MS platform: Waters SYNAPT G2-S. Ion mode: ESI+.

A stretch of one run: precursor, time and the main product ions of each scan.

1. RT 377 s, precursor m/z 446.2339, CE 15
392.7463(6.7); 389.1569(15.5); 389.1442(5.1); 388.1489(100.0); 387.1651(32.6); 372.1206(4.7); 346.8995(5.9); 344.7989(6.0); 341.9420(6.4); 328.7539(4.8); 291.1483(4.0); 252.0979(4.1); 242.0637(11.2); 224.0757(4.7); 222.1372(5.4); 222.1298(20.0); 197.8125(6.0); 193.1195(5.4); 165.0780(10.3); 165.0654(6.4); 164.0977(4.2); 108.0750(5.0)

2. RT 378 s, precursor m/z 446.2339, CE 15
446.2321(11.0); 390.1326(4.2); 389.1527(19.7); 389.1413(4.8); 388.1720(19.6); 388.1482(100.0); 387.1638(44.1); 369.1532(4.9); 350.8394(7.2); 344.6528(4.3); 268.1351(7.6); 263.0869(7.6); 249.1413(16.6); 222.1319(24.2); 221.1137(6.6); 194.1385(6.0); 166.0820(6.4); 165.0781(4.2); 146.0889(9.5); 112.0699(7.6); 98.0995(14.0); 97.0948(4.6)

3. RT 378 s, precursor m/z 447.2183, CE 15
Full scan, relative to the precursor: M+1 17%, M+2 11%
447.2156(21.8); 392.3597(11.8); 391.2523(10.9); 389.1528(39.8); 389.1469(24.2); 388.1715(14.7); 388.1488(100.0); 387.1611(22.7); 367.7010(12.3); 354.3688(13.2); 350.0646(10.8); 340.8431(9.2); 322.8571(13.9); 280.9820(15.3); 276.0334(13.1); 223.1338(10.4); 222.1302(46.4); 202.9330(14.4); 171.8280(22.4); 156.0680(13.2); 108.9007(13.6); 97.0934(9.9)

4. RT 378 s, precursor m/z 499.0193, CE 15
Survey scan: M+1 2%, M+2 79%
457.3202(42.0); 450.0027(50.9); 443.1916(42.0); 441.1957(42.8); 441.1776(67.9); 434.8689(100.0); 405.3026(40.2); 399.6757(93.8); 390.7829(62.5); 388.6522(66.9); 373.2501(72.3); 340.6507(74.1); 339.1407(78.6); 321.3709(59.8); 321.1084(55.4); 306.8824(55.4); 302.8261(50.0); 287.8664(39.3); 258.8925(91.9); 149.0178(50.9); 141.1101(38.4); 128.0681(93.8)

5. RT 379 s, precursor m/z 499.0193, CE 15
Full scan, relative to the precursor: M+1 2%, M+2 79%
467.1642(38.5); 457.0515(68.0); 444.1824(60.3); 441.1913(84.6); 440.2230(33.3); 407.3821(78.2); 406.2096(100.0); 402.1741(57.7); 384.1647(48.7); 382.2430(68.0); 375.2343(33.3); 345.7005(69.2); 332.8683(44.9); 316.7909(59.0); 315.9195(37.2); 268.0740(60.3); 224.0825(38.5); 218.1515(37.2); 202.0736(44.9); 193.1188(34.6); 166.1140(38.5); 160.0733(46.1)

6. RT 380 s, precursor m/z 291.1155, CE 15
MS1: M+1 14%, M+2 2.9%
289.3560(25.0); 268.0329(8.0); 268.0281(21.7); 263.7891(21.8); 258.0896(9.4); 250.0720(10.0); 245.1459(9.7); 239.0943(13.3); 225.0749(6.8); 211.0665(10.0); 189.0429(47.1); 175.0998(20.6); 161.0865(8.8); 146.9997(10.0); 136.9621(9.4); 128.1544(16.5); 125.0989(100.0); 121.0238(18.0); 117.1315(10.6); 91.1272(17.4); 59.9674(23.5); 51.0499(6.7)

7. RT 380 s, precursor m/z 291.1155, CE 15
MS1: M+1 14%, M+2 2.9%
291.1120(49.5); 289.1666(32.0); 252.1063(21.4); 231.1277(56.3); 224.0759(45.6); 221.1477(39.8); 206.0724(23.3); 189.0438(61.2); 176.0037(14.6); 171.9237(18.4); 169.0192(31.1); 147.0015(56.3); 126.1032(34.0); 126.0854(14.6); 125.0988(100.0); 84.0754(27.2); 82.0666(13.6)

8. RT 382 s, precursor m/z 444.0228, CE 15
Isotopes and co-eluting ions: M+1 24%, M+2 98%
393.3277(27.2); 389.1663(14.4); 389.1486(9.6); 388.1676(20.9); 388.1484(100.0); 387.1641(60.8); 385.1495(10.0); 372.1923(16.9); 371.1549(11.7); 351.1645(25.8); 321.6668(11.4); 255.1591(11.8); 223.1391(14.1); 222.1371(19.9); 222.1318(52.7); 207.0506(20.0); 173.9092(9.6); 165.0788(19.1); 164.0949(12.3); 136.1024(10.7); 126.1571(14.7); 123.0349(9.0)

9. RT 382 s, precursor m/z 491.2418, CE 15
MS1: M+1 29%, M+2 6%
491.2386(14.6); 452.0634(7.4); 446.7338(6.2); 434.1772(4.3); 433.1784(18.7); 433.1674(6.8); 432.1714(100.0); 430.0884(4.2); 410.0144(4.2); 376.9691(4.1); 294.1521(8.5); 294.1461(5.8); 294.1272(3.7); 248.1437(4.4); 226.8178(8.9); 191.0923(3.6); 177.1183(5.7); 168.0577(4.2); 163.0999(11.2); 152.0965(3.7); 145.0908(19.7); 81.0668(4.4)

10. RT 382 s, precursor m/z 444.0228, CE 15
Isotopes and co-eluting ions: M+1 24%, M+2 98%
389.1577(8.5); 389.1482(20.1); 388.1703(18.9); 388.1485(100.0); 387.1658(59.7); 376.2871(8.9); 313.6680(10.7); 285.1075(5.8); 271.0750(9.6); 270.0010(5.8); 268.1314(5.6); 249.1396(13.7); 224.0563(7.2); 222.1340(48.6); 188.0039(6.3); 183.0870(6.1); 165.0779(8.5); 156.9459(6.1); 147.0724(6.5); 137.0644(8.5); 136.1033(20.0); 109.0924(7.5)

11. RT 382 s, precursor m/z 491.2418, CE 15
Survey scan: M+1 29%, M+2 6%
491.2457(36.9); 471.8869(9.3); 468.4256(10.4); 434.1719(10.1); 433.1866(5.4); 433.1713(11.1); 432.1718(100.0); 431.1490(12.7); 425.7437(8.6); 419.2791(6.9); 414.1657(11.2); 350.1888(8.3); 310.9622(11.8); 294.1521(37.9); 277.1453(8.9); 249.1463(12.2); 219.0802(11.3); 189.0437(10.4); 173.0820(6.4); 163.1000(12.5); 121.1032(8.0); 105.0629(7.5)

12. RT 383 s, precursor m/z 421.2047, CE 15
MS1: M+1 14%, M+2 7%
399.4540(14.5); 383.9290(10.0); 367.7400(17.7); 365.1309(26.1); 364.1370(18.7); 363.1403(21.8); 362.1356(100.0); 341.1054(13.3); 276.8700(14.7); 263.0869(12.2); 251.0963(14.7); 249.8783(13.7); 239.9671(17.7); 226.1212(10.6); 224.1122(32.4); 185.0500(11.6); 178.1075(10.8); 168.0636(9.8); 130.0293(10.6); 100.1210(13.7); 97.0600(30.4); 72.0268(10.6)

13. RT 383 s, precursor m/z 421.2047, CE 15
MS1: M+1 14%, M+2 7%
415.6573(19.4); 392.0438(16.1); 363.1351(17.5); 362.1665(10.2); 362.1353(100.0); 355.1429(10.0); 322.6583(18.5); 317.0266(8.5); 302.0776(10.2); 229.0295(13.5); 225.1012(11.4); 224.1159(11.8); 214.9796(23.2); 206.1038(15.2); 196.1219(22.7); 195.1488(17.5); 178.1074(11.6); 178.0757(14.9); 149.0508(10.7); 140.1624(11.6); 121.0551(11.8); 93.0628(9.7)

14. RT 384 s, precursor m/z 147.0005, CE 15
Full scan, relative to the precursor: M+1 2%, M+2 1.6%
124.9360(96.9); 106.9620(44.6); 105.0231(47.7); 100.9791(36.9); 82.9676(100.0); 81.0645(35.4); 75.1095(81.5); 72.9176(52.3); 72.0857(27.6); 68.0545(84.6); 67.9776(30.8)

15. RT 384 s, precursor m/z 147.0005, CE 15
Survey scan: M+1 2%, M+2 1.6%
123.1691(100.0); 120.1872(83.7); 113.8651(38.8); 111.7193(32.7); 94.2326(56.9)

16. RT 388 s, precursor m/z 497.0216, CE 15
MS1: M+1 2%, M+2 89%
493.2538(78.7); 480.1088(44.4); 475.2382(44.4); 470.2198(34.3); 467.9893(39.8); 437.1869(47.2); 434.2395(78.7); 407.8378(52.8); 383.8260(37.0); 364.7896(61.1); 343.2928(91.7); 326.3993(81.5); 317.1902(39.8); 271.8740(100.0); 254.0166(38.0); 245.1887(53.7); 219.7637(44.4); 213.9816(46.3); 190.9430(60.2); 145.0218(49.1); 133.9656(54.5); 128.8530(35.2)

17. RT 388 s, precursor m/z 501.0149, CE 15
471.3894(22.4); 445.1836(100.0); 444.1689(44.3); 434.1451(48.5); 428.2274(41.0); 424.2528(41.0); 408.4082(85.1); 402.1650(22.4); 375.6672(22.4); 356.2456(22.4); 336.6900(23.9); 316.6566(42.5); 306.1618(35.8); 258.1475(34.3); 248.0030(50.0); 236.1593(73.1); 219.0155(88.0); 207.0526(62.7); 206.0700(25.4); 190.0466(24.6); 174.8473(46.3); 81.0643(57.5)

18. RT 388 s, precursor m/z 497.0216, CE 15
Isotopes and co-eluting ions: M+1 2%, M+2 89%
487.4357(51.2); 480.6812(37.8); 479.1562(40.2); 458.7926(37.8); 443.7701(75.6); 442.1067(18.3); 441.1948(51.2); 419.3664(82.9); 405.1136(100.0); 371.3115(36.6); 360.3223(30.5); 331.8718(34.2); 323.7686(58.5); 311.9797(52.4); 282.7966(19.5); 259.0786(43.9); 225.0802(26.8); 196.0399(50.0); 189.0446(26.8); 171.1373(31.7); 135.0962(34.2)

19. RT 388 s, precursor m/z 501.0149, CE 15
477.1355(19.3); 459.9508(22.8); 446.2174(43.0); 446.1756(18.8); 444.1819(100.0); 444.1323(15.3); 409.8940(67.1); 402.1738(10.5); 398.1661(12.7); 388.1385(10.5); 306.1555(13.6); 300.1479(10.5); 265.1327(11.8); 240.1243(52.1); 235.8204(16.2); 233.1230(12.7); 219.1285(15.8); 213.1111(22.4); 189.0405(12.7); 171.1029(14.9); 150.0816(14.9); 125.0967(9.6)

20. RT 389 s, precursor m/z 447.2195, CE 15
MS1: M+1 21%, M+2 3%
443.0107(7.0); 389.1572(19.5); 389.1490(14.2); 389.1273(6.3); 388.1715(21.4); 388.1518(100.0); 387.1687(24.4); 377.6727(14.9); 369.9105(12.4); 279.0709(6.6); 272.0794(21.9); 267.1484(7.6); 259.1410(10.2); 223.1358(27.9); 222.1321(47.9); 194.1048(7.1); 190.0449(9.7); 172.8973(11.3); 165.0777(14.0); 147.0713(6.5); 123.0357(6.4); 68.0446(6.8)

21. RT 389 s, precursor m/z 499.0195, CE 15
465.2042(30.6); 460.7810(32.4); 456.8063(53.2); 440.1922(32.4); 432.8344(34.2); 408.2126(65.8); 390.4570(30.6); 389.3054(78.4); 374.3864(32.4); 341.2926(22.5); 325.0381(59.5); 279.9392(25.2); 268.8923(48.7); 254.9795(19.8); 236.1556(24.3); 221.1770(44.1); 215.9872(45.0); 189.0463(52.8); 174.9589(40.6); 158.0988(30.6); 147.0038(41.4); 143.9446(100.0)

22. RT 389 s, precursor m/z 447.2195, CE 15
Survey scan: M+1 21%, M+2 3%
447.2179(16.5); 429.7960(5.9); 415.2552(7.1); 391.1229(5.0); 391.0760(4.9); 390.1334(6.7); 389.1440(27.2); 388.1493(100.0); 388.1235(5.5); 387.1645(6.0); 368.6756(6.2); 304.0693(6.3); 250.1276(10.2); 223.1368(11.6); 222.1351(37.3); 199.0595(6.7); 195.1101(6.9); 176.0984(12.9); 165.0792(12.4); 147.0686(6.9); 137.0867(12.1); 112.0682(6.5)

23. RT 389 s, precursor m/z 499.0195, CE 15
450.9553(39.6); 444.1801(38.8); 444.1700(75.9); 440.1932(40.5); 440.1790(36.2); 397.2092(45.7); 395.8693(37.1); 384.1733(27.6); 372.7870(33.6); 370.2225(27.6); 351.0400(38.8); 329.2721(20.7); 323.2844(33.6); 295.0856(50.9); 247.1293(100.0); 225.0847(27.6); 219.0984(19.8); 168.1144(31.9); 168.0887(23.3); 150.0789(25.9); 112.0666(25.0); 107.0770(46.6)

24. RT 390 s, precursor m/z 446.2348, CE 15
446.2352(12.9); 439.4918(6.6); 437.9633(7.1); 426.8209(9.3); 390.1456(19.7); 389.1487(25.0); 389.1411(7.8); 388.1664(22.0); 388.1479(100.0); 387.1655(60.1); 357.8329(7.7); 353.8180(11.2); 351.1615(29.5); 328.3805(9.3); 249.1415(7.3); 232.9396(10.1); 222.1339(24.5); 212.1788(6.7); 165.0791(13.2); 164.0955(7.4); 136.1017(9.1); 132.0614(8.5)

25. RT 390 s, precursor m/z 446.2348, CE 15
446.2319(19.6); 394.6567(9.4); 391.1557(9.0); 390.1631(16.7); 389.1673(7.5); 389.1467(21.2); 389.1337(10.3); 388.1757(9.8); 388.1647(19.8); 388.1506(84.2); 387.1646(100.0); 379.1355(7.3); 274.3342(6.0); 249.1421(9.6); 222.1331(31.9); 222.1275(9.4); 172.0313(6.3); 165.0790(13.3); 164.0994(5.7); 124.0643(6.6); 117.1301(6.9); 111.0706(5.6)

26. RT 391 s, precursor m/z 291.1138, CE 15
291.1174(13.2); 251.1295(11.2); 249.2845(7.9); 244.9923(7.9); 242.1885(9.4); 234.1019(8.7); 222.0489(9.8); 216.0493(8.9); 191.0725(7.3); 189.0413(15.0); 187.0274(9.6); 183.9353(7.3); 171.0996(19.1); 160.0708(8.9); 147.8990(15.1); 125.0999(100.0); 120.0760(7.5); 111.0355(8.5); 107.0797(9.8); 81.0927(8.5); 74.9130(21.6); 70.9401(8.5)

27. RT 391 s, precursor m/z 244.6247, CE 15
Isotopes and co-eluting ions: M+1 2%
207.0518(28.1); 193.0274(23.3); 186.0646(40.8); 179.9901(74.8); 162.0798(100.0); 161.0220(15.5); 131.0578(20.4); 109.0327(14.6)

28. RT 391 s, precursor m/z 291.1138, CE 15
291.1129(45.2); 284.1562(16.2); 283.9205(23.5); 235.2951(40.3); 235.1257(30.9); 225.0851(24.6); 225.0737(15.2); 224.0769(18.8); 211.1727(14.1); 202.2601(21.5); 201.0873(43.4); 187.0294(39.3); 158.0504(22.5); 144.1533(30.3); 144.0469(22.0); 139.0884(44.0); 134.0110(20.9); 126.1010(18.3); 126.0446(27.7); 125.0968(100.0); 93.0647(20.4); 79.0500(20.4)

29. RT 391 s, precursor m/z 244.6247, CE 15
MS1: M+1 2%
224.0759(46.3); 206.1166(46.3); 146.9984(39.0); 129.0271(46.3); 112.0655(100.0); 72.9848(51.0)

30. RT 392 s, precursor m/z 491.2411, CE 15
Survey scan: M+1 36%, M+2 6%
491.2383(36.3); 474.9269(7.9); 460.5556(8.4); 455.0766(8.5); 447.8355(8.0); 438.9227(6.3); 433.1750(9.0); 432.1734(100.0); 388.1537(6.6); 370.9958(8.4); 332.2765(6.6); 324.0991(11.6); 312.8954(14.9); 309.0197(6.9); 298.7627(7.6); 269.3087(8.7); 267.0118(7.5); 239.1480(7.3); 185.2361(7.4); 163.1022(6.3); 156.0953(6.8); 143.0362(8.7)

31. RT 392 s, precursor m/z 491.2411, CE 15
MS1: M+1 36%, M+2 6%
491.2395(24.0); 434.1773(11.2); 433.1887(9.3); 433.1737(38.6); 433.1590(5.6); 432.1725(100.0); 423.6987(7.1); 415.1587(5.4); 414.1628(7.3); 312.1586(8.3); 310.1891(5.9); 294.1492(14.9); 293.1044(14.7); 269.0643(8.0); 268.8661(6.7); 248.1440(10.0); 152.0957(9.4); 152.0608(7.6); 138.0873(5.6); 122.0971(5.9); 121.0908(5.4); 119.0754(6.1)

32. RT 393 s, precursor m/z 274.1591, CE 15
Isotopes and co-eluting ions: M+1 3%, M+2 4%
254.0962(53.3); 251.1861(37.1); 250.0471(31.4); 224.0804(100.0); 222.2607(33.3); 222.0507(39.0); 219.8272(37.1); 216.0879(77.1); 212.1123(28.6); 175.9366(31.4); 159.9979(47.6); 156.1635(41.9); 149.0472(37.1); 146.8815(28.6); 139.1615(46.7); 128.0998(40.0); 125.9121(72.4); 102.0074(40.9); 88.9773(30.5); 78.9808(30.3); 76.0218(47.6); 69.0275(29.2)

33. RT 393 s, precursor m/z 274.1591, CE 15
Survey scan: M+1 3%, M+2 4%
241.0072(34.6); 215.0884(63.3); 214.2727(44.9); 214.1194(83.7); 191.0438(61.2); 189.0463(38.8); 178.0711(63.3); 172.1021(63.2); 162.9769(77.5); 159.8707(30.6); 147.0023(65.3); 143.0409(42.8); 133.0559(100.0); 132.9935(63.0); 126.0837(87.7); 121.0584(34.7); 107.0763(83.7); 107.0428(42.8); 93.0525(53.1); 78.9782(30.6); 59.9015(49.0); 56.9925(79.6)

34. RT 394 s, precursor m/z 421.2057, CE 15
379.3685(66.2); 378.6734(42.8); 362.1378(96.2); 362.1288(69.4); 356.2236(60.9); 346.6679(100.0); 334.2242(44.4); 320.1758(55.6); 313.0212(51.9); 286.8448(57.1); 283.7180(56.4); 244.8222(55.6); 224.1149(85.6); 224.0825(50.4); 196.0853(59.4); 178.1096(58.6); 172.2210(48.9); 138.0522(43.6); 122.1601(49.6); 76.0672(69.9); 68.9253(60.2); 64.9319(46.6)

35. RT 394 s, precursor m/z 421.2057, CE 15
421.2054(6.2); 410.3630(8.8); 397.6704(14.5); 395.9132(6.7); 363.1365(18.1); 363.1168(13.6); 362.1353(100.0); 337.1799(8.5); 305.0988(18.3); 290.9967(6.7); 283.2028(6.9); 245.2175(6.6); 242.1067(9.5); 224.1125(12.9); 224.0628(7.1); 196.1169(10.0); 167.0569(10.7); 154.0465(15.6); 152.1012(7.3); 141.1733(6.4); 137.9095(7.1); 96.0746(14.1)

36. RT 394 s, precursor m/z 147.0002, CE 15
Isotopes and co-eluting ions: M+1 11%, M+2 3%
147.0022(64.2); 141.0595(100.0); 136.9237(35.8); 115.1251(53.1); 103.9748(34.6); 90.8685(32.1); 88.0676(34.2); 78.9789(61.7)

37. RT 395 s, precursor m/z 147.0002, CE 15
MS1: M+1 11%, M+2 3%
132.2612(46.1); 131.3637(100.0); 86.8443(27.7); 83.9613(43.1); 66.6388(47.7); 63.1460(29.2); 56.9300(95.4)

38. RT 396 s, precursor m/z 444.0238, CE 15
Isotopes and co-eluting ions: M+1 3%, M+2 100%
417.8242(5.1); 389.1461(11.3); 388.1492(100.0); 387.1660(80.0); 386.1334(7.9); 385.1542(5.6); 385.1447(7.6); 340.7930(7.8); 334.9796(10.3); 325.0818(7.5); 266.7031(6.2); 250.1240(10.7); 249.1418(5.3); 243.7403(6.9); 232.2330(5.3); 225.0635(7.3); 223.1355(5.3); 222.1329(43.0); 165.0803(15.1); 140.8956(6.0); 120.9575(8.5); 112.0690(6.8)

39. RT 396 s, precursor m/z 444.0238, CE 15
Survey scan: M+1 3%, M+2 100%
416.8245(5.2); 405.1421(5.3); 389.1515(23.8); 388.1674(12.7); 388.1500(100.0); 387.1647(57.2); 340.0200(4.6); 335.0157(4.8); 329.6942(5.0); 268.1487(4.8); 251.1133(5.8); 251.0662(4.6); 250.1266(7.8); 249.1411(14.8); 223.1348(5.2); 222.1322(18.3); 189.0457(4.9); 150.9486(7.4); 150.1158(12.2); 137.0847(6.4); 136.1021(7.0); 125.0940(7.5)

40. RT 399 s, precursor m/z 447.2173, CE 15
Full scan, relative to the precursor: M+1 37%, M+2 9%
447.2209(37.0); 426.7710(8.4); 401.9986(14.8); 392.1087(11.5); 390.1642(16.7); 389.1530(28.7); 389.1447(21.4); 388.1504(100.0); 387.1622(19.3); 367.7012(13.0); 354.3672(8.9); 324.8787(17.5); 301.3105(13.1); 252.7646(9.5); 249.1404(12.6); 222.1328(67.5); 215.0629(8.3); 207.1978(7.4); 188.1026(9.4); 165.0804(9.6); 131.1258(8.7); 122.0874(7.4)

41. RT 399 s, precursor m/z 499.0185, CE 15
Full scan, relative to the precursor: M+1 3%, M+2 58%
482.1436(42.3); 463.6659(25.2); 454.2038(48.7); 449.8174(41.4); 444.1751(27.9); 441.1696(26.1); 408.2585(100.0); 402.1804(29.7); 383.7700(28.8); 370.3799(47.8); 334.9678(23.4); 289.0996(38.7); 285.7746(53.2); 284.1213(36.9); 283.9646(58.5); 262.7104(44.1); 200.0077(65.8); 189.0437(89.2); 187.1728(25.2); 163.1221(48.7); 149.9513(23.4); 69.9005(48.7)

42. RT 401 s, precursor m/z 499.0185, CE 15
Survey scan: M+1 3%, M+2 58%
444.1809(73.9); 444.1626(39.8); 443.1884(19.3); 441.1729(25.0); 440.1866(21.6); 439.1758(28.4); 419.7165(30.7); 402.1786(21.6); 378.9274(21.6); 324.1242(28.4); 323.1607(18.2); 306.1401(27.3); 301.0931(34.1); 282.1643(17.0); 273.1640(18.2); 270.9136(26.1); 247.1229(30.7); 221.1104(64.8); 219.1335(17.0); 207.0594(47.7); 166.1081(100.0); 81.0622(17.0)

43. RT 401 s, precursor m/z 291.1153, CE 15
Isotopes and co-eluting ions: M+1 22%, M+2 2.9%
291.1157(18.6); 265.2111(8.0); 249.0155(27.3); 246.0528(16.5); 243.0713(14.5); 241.7848(11.8); 219.9250(7.8); 216.2223(23.6); 212.0684(7.5); 205.0375(8.5); 189.0462(24.6); 188.1097(7.3); 187.0262(13.5); 182.9539(8.5); 161.8406(13.3); 145.0246(13.0); 135.9408(13.8); 126.1010(18.3); 125.0984(100.0); 61.0725(8.4); 56.0655(28.8); 56.0319(11.5)

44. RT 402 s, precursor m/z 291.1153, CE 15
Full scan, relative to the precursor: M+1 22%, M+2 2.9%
288.1842(4.5); 285.2922(10.0); 273.0739(6.0); 235.8696(4.3); 223.1051(7.5); 196.7658(3.8); 192.0868(14.5); 189.0462(7.3); 187.0265(10.8); 163.8486(7.8); 147.9999(11.8); 147.0027(13.5); 133.0915(5.8); 126.0861(5.0); 125.0983(100.0); 98.0891(8.5); 84.9837(6.5); 81.0669(15.5); 78.9795(7.8)

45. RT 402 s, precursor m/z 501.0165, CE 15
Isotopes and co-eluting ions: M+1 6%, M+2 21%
488.9021(47.3); 454.3956(73.0); 444.1824(100.0); 442.4270(36.5); 402.1794(45.8); 389.9178(38.7); 388.1488(39.4); 375.8004(98.8); 348.2424(31.5); 339.1023(76.6); 334.3042(51.6); 292.8650(37.2); 253.1392(32.9); 243.9999(29.3); 221.8405(30.8); 212.9630(43.7); 189.0448(88.8); 178.0731(29.3); 147.0023(52.2); 93.0615(50.1); 88.0488(33.6); 74.0924(53.0)

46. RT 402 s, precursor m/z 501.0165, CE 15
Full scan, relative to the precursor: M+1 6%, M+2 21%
460.4550(35.2); 451.3345(21.8); 445.1699(13.4); 444.1802(100.0); 408.2495(18.1); 407.2477(41.7); 402.1724(15.3); 388.1539(30.1); 368.0468(26.9); 359.1326(13.9); 282.1590(19.4); 280.1342(20.8); 264.1480(14.4); 222.1288(21.8); 219.1335(12.5); 214.1064(11.6); 179.0288(16.2); 177.0880(18.1); 173.0236(14.8); 165.1015(11.1); 151.1179(17.1); 98.0522(23.6)

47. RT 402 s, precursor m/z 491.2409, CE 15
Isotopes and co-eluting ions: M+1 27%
491.2395(66.5); 475.0664(11.7); 469.3730(18.4); 467.7311(13.0); 441.3589(9.7); 434.1761(23.4); 433.1737(44.4); 432.1715(100.0); 431.1989(8.7); 416.1762(14.8); 364.7749(16.5); 334.1921(16.2); 320.1670(8.7); 294.1485(26.1); 262.8212(13.8); 211.9248(10.5); 204.9521(10.3); 194.8500(14.7); 191.0957(12.7); 136.1193(9.9); 79.0348(8.5); 74.0767(8.7)

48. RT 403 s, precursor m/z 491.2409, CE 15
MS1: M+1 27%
491.2426(73.3); 434.1767(9.4); 433.1733(37.0); 433.1567(8.5); 432.9483(7.4); 432.1796(40.3); 432.1716(100.0); 428.4280(6.8); 416.0481(6.0); 414.1639(13.2); 375.8368(7.2); 364.2157(6.9); 355.0492(16.6); 313.1577(8.6); 312.1540(5.6); 302.8454(11.8); 294.1468(36.0); 276.1386(17.4); 191.8286(6.9); 179.8837(6.9); 163.1001(11.1); 107.0761(5.8)

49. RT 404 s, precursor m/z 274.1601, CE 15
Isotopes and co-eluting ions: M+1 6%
267.0967(69.5); 263.1224(50.8); 262.1350(50.8); 252.1076(36.9); 252.1020(39.4); 245.1214(49.1); 224.1119(91.5); 224.0792(55.9); 220.0795(49.1); 213.9306(83.1); 195.0705(49.1); 180.0867(42.4); 176.1101(100.0); 171.0448(74.6); 166.0737(69.5); 126.0819(67.8); 125.0715(39.0); 102.8727(61.0); 93.0632(40.7); 78.9771(52.5); 77.0332(38.6); 75.0000(98.3)

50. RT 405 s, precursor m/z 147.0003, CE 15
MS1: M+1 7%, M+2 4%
135.1470(43.2); 133.8218(36.5); 133.0766(23.7); 132.0914(21.6); 129.9681(100.0); 124.0917(62.2); 118.8610(44.6); 116.0040(45.9); 112.0376(35.1); 102.0315(48.7); 96.0755(97.3); 80.0761(40.6)

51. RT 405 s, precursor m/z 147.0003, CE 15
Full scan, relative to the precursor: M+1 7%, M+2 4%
142.4507(30.8); 131.6669(26.1); 127.9872(49.2); 126.3331(21.5); 124.7572(21.5); 120.3886(21.5); 57.1843(100.0)

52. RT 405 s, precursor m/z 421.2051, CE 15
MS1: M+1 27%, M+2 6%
421.2094(22.4); 421.2000(19.5); 418.1560(38.5); 396.8968(17.6); 363.1445(39.9); 363.1365(34.8); 362.1356(100.0); 362.1244(24.2); 356.6706(14.7); 331.6879(19.1); 322.8937(17.9); 322.0032(30.0); 302.1624(16.5); 295.1697(15.0); 224.1112(45.2); 161.9560(17.0); 158.1907(17.3); 154.1096(30.8); 140.1459(22.0); 109.9730(17.6); 97.0577(25.3); 72.0830(17.6)

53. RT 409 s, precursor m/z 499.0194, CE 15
487.1380(46.3); 482.2187(100.0); 458.4036(98.5); 444.1804(47.8); 441.1739(72.1); 440.1859(55.2); 433.6801(65.7); 431.8176(56.7); 422.3356(47.8); 399.0702(70.2); 387.0186(50.7); 386.8141(94.0); 371.1281(76.1); 295.2487(40.3); 290.9166(61.2); 289.3374(61.2); 285.9785(71.6); 271.7358(58.2); 224.0778(64.2); 223.9876(52.2); 146.9993(67.2); 107.0797(46.0)

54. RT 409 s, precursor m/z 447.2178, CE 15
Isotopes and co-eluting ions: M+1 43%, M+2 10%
447.2184(16.2); 416.2041(5.8); 391.2660(7.7); 390.1500(6.9); 390.1287(15.9); 389.1590(11.8); 388.1611(18.0); 388.1482(100.0); 387.1732(14.2); 366.3749(6.6); 327.1567(8.5); 323.7670(6.4); 268.9028(7.5); 268.1331(10.6); 250.1425(5.7); 222.1331(41.2); 185.0095(5.9); 166.0802(5.8); 165.0774(32.4); 164.0941(6.1); 136.1024(5.8); 112.0667(9.3)

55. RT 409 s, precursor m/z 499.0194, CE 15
487.3313(41.0); 463.9687(62.8); 462.0435(35.9); 444.1852(53.4); 444.1683(50.0); 441.1910(60.2); 440.1890(100.0); 417.6918(30.8); 415.1201(30.8); 408.4262(32.1); 315.0726(53.9); 305.1640(59.0); 296.0941(44.9); 250.1290(32.1); 247.1253(68.0); 225.9610(44.9); 167.0844(30.8); 144.0557(35.9); 139.0881(43.6); 138.1156(30.8); 123.0662(29.5); 99.0597(53.9)

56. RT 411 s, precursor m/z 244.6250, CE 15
243.0621(17.5); 234.2791(27.7); 234.1805(14.4); 209.2499(47.4); 207.1317(35.1); 201.8353(41.2); 199.9805(16.5); 189.0449(35.1); 161.8002(14.4); 159.8564(25.8); 152.0247(35.1); 149.0339(14.4); 142.0950(100.0); 139.0658(15.5); 129.1378(72.2); 97.1142(22.7); 74.0396(21.7); 68.9977(80.4); 64.9731(52.6); 61.9484(73.2); 54.9838(27.8)

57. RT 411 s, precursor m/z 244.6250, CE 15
224.2707(17.1); 216.2287(56.2); 189.0418(100.0); 168.1030(24.7); 164.0914(27.6); 157.1666(50.5); 146.9984(19.0); 145.0401(83.8); 106.0082(31.4); 91.9180(15.2); 87.9527(29.4); 77.0333(24.8)

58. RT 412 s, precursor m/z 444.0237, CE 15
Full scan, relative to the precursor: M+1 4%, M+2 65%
410.8760(8.1); 389.1729(9.6); 389.1500(13.2); 388.1695(11.0); 388.1469(100.0); 387.1729(19.8); 387.1629(56.2); 385.1510(14.6); 274.8537(8.8); 269.7362(9.8); 268.1326(7.4); 250.1205(6.4); 249.1420(7.0); 247.1291(6.8); 233.2598(6.6); 232.8358(6.4); 222.1317(46.7); 221.1127(11.3); 165.0794(8.0); 125.1149(8.3); 111.1101(7.1); 68.9908(6.4)

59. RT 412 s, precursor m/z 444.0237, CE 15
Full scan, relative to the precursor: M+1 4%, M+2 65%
402.2434(5.5); 389.1592(6.7); 389.1508(7.3); 388.1741(6.9); 388.1639(13.3); 388.1512(100.0); 387.1670(81.3); 386.1335(7.2); 385.1547(4.0); 369.1638(4.0); 287.1373(5.0); 250.1272(5.0); 249.1422(7.2); 249.1356(7.3); 247.1215(10.9); 244.2822(4.1); 222.1318(26.2); 193.1187(4.1); 165.0776(5.0); 136.1030(7.3); 131.0773(5.0); 112.0709(5.9)

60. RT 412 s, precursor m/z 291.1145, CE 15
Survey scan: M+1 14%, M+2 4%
266.9908(21.0); 258.1442(18.3); 236.9020(16.3); 223.9778(7.7); 218.0418(18.3); 209.8931(21.8); 209.1456(9.0); 201.9026(8.1); 189.0413(16.9); 179.9757(9.4); 171.0998(14.9); 164.1016(13.4); 154.8701(11.8); 154.0283(15.1); 135.9521(9.4); 128.9592(7.1); 125.9960(9.4); 125.0990(100.0); 119.0054(16.9); 97.0634(11.4); 93.0514(10.4); 82.0640(15.1)

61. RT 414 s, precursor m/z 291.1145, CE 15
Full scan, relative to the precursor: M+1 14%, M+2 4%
291.1130(38.3); 255.1584(35.3); 240.0857(16.4); 234.0951(17.6); 204.0669(12.8); 189.0449(32.2); 187.0293(18.8); 172.1022(23.1); 171.0991(32.8); 155.0387(20.7); 153.0250(17.0); 146.1394(19.5); 127.1074(9.7); 126.1038(28.6); 126.0807(37.7); 125.0968(100.0); 122.9997(10.9); 92.0482(20.1); 84.0762(36.5); 78.9808(44.2)

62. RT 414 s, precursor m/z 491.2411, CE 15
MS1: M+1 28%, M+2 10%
491.2426(29.8); 452.1718(7.3); 445.7105(8.3); 441.9035(14.1); 433.1766(36.2); 432.1715(100.0); 389.1422(12.0); 386.1719(7.1); 367.4117(5.9); 367.2661(11.3); 354.2126(6.4); 348.4080(16.5); 345.7267(8.2); 321.0935(7.9); 312.1501(7.7); 297.0594(6.2); 294.1470(41.2); 239.9169(10.1); 237.1198(8.3); 206.7827(9.1); 145.0533(9.4); 75.0922(12.6)

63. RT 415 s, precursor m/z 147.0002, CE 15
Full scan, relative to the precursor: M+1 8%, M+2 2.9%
85.9158(34.9); 68.9080(92.3); 60.0002(34.9); 52.0300(100.0)
